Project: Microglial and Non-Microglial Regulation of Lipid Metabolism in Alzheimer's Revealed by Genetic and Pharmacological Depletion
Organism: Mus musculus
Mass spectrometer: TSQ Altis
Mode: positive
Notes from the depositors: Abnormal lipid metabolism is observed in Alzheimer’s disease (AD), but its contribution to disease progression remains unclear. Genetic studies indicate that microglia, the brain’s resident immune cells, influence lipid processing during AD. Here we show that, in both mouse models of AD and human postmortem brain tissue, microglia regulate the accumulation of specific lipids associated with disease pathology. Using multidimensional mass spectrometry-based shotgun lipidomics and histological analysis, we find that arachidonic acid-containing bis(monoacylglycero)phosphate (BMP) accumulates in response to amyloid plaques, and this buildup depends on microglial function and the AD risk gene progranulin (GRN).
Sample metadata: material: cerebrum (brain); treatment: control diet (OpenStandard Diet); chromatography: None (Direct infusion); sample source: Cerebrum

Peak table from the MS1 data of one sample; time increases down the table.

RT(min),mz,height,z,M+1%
0.96,966.3,2.1e5,-,-
0.96,958.2,2.0e5,-,-
0.96,910.1,1.9e5,-,-
0.96,922.0,1.8e5,-,-
0.98,863.6,2.7e5,-,-
0.98,903.6,2.6e5,-,-
0.98,942.8,2.4e5,-,-
0.98,992.1,2.4e5,-,-
0.98,604.4,2.4e5,-,-
0.98,984.9,2.4e5,-,-
0.98,881.3,2.3e5,-,-
0.98,649.3,2.3e5,-,-
0.98,926.4,2.3e5,-,-
0.98,639.7,2.3e5,-,-
0.98,934.7,2.2e5,-,-
0.98,994.2,2.2e5,-,-
0.98,944.4,1.3e5,-,-
0.99,861.9,2.3e5,-,-
0.99,950.9,2.2e5,-,-
0.99,974.6,2.0e5,-,-
0.99,657.1,2.0e5,-,-
0.99,987.0,2.0e5,-,-
1.00,925.8,2.4e5,-,-
1.00,721.0,2.3e5,-,-
1.00,985.5,2.1e5,-,-
1.00,889.1,2.0e5,-,-
1.00,904.3,1.9e5,-,-
1.00,686.0,1.3e5,-,-
1.02,746.4,9.8e5,-,-
1.02,732.0,3.6e5,-,-
1.02,718.9,3.0e5,-,-
1.02,912.6,2.9e5,-,-
1.02,717.9,2.8e5,-,-
1.02,949.5,2.3e5,-,-
1.02,608.3,1.7e5,-,-
1.03,914.0,4.2e5,-,-
1.03,862.9,2.9e5,-,-
1.03,905.7,2.7e5,-,-
1.03,912.9,2.7e5,-,-
1.03,928.4,2.2e5,-,-
1.03,946.5,2.1e5,-,-
1.03,644.4,1.9e5,-,-
1.03,672.4,1.8e5,-,-
1.03,626.0,1.6e5,-,-
1.04,687.2,3.4e5,-,-
1.04,615.0,2.4e5,-,-
1.04,993.6,2.2e5,-,-
1.04,639.3,2.2e5,-,-
1.04,907.2,1.9e5,-,-
1.04,655.6,1.8e5,-,-
1.06,883.8,2.8e5,-,-
1.06,908.8,2.7e5,-,-
1.06,974.2,2.4e5,-,-
1.06,715.1,2.2e5,-,-
1.06,685.2,1.0e5,-,-
1.07,826.1,3.3e5,-,-
1.07,894.7,2.8e5,-,-
1.07,917.6,2.5e5,-,-
1.07,703.3,2.3e5,-,-
1.07,881.7,2.2e5,-,-
1.07,924.5,2.2e5,-,-
1.07,943.3,1.7e5,-,-
1.07,619.8,1.4e5,-,-
1.08,988.2,2.5e5,-,-
1.08,965.3,2.4e5,-,-
1.08,967.4,2.2e5,-,-
1.08,649.0,1.7e5,-,-
1.10,690.7,3.4e5,-,-
1.10,936.7,2.5e5,1,94
1.10,888.2,2.2e5,-,-
1.10,671.1,1.2e5,-,-
1.11,730.3,5.6e5,-,-
1.11,964.9,2.7e5,-,-
1.11,861.1,2.6e5,-,-
1.11,952.6,2.5e5,-,-
1.11,996.2,2.1e5,-,-
1.11,963.2,1.8e5,-,-
1.11,955.9,1.7e5,-,-
1.11,664.1,1.6e5,-,-
1.12,748.9,6.1e5,-,-
1.12,984.8,2.3e5,-,-
1.12,998.8,2.2e5,-,-
1.12,976.1,2.1e5,-,-
1.12,662.4,2.0e5,-,-
1.12,989.3,2.0e5,-,-
1.12,637.1,2.0e5,-,-
1.12,642.2,1.9e5,-,-
1.12,685.9,1.6e5,-,-
1.14,911.8,2.3e5,-,-
1.14,957.4,2.0e5,-,-
1.14,963.7,2.0e5,-,-
1.14,608.8,1.4e5,-,-
1.15,880.2,2.3e5,-,-
1.15,961.8,2.0e5,-,-
1.15,911.0,2.0e5,-,-
1.15,960.2,1.9e5,-,-
1.15,640.5,1.5e5,-,-
1.15,642.8,1.4e5,-,-
1.16,941.7,2.5e5,-,-
1.16,932.6,2.2e5,-,-
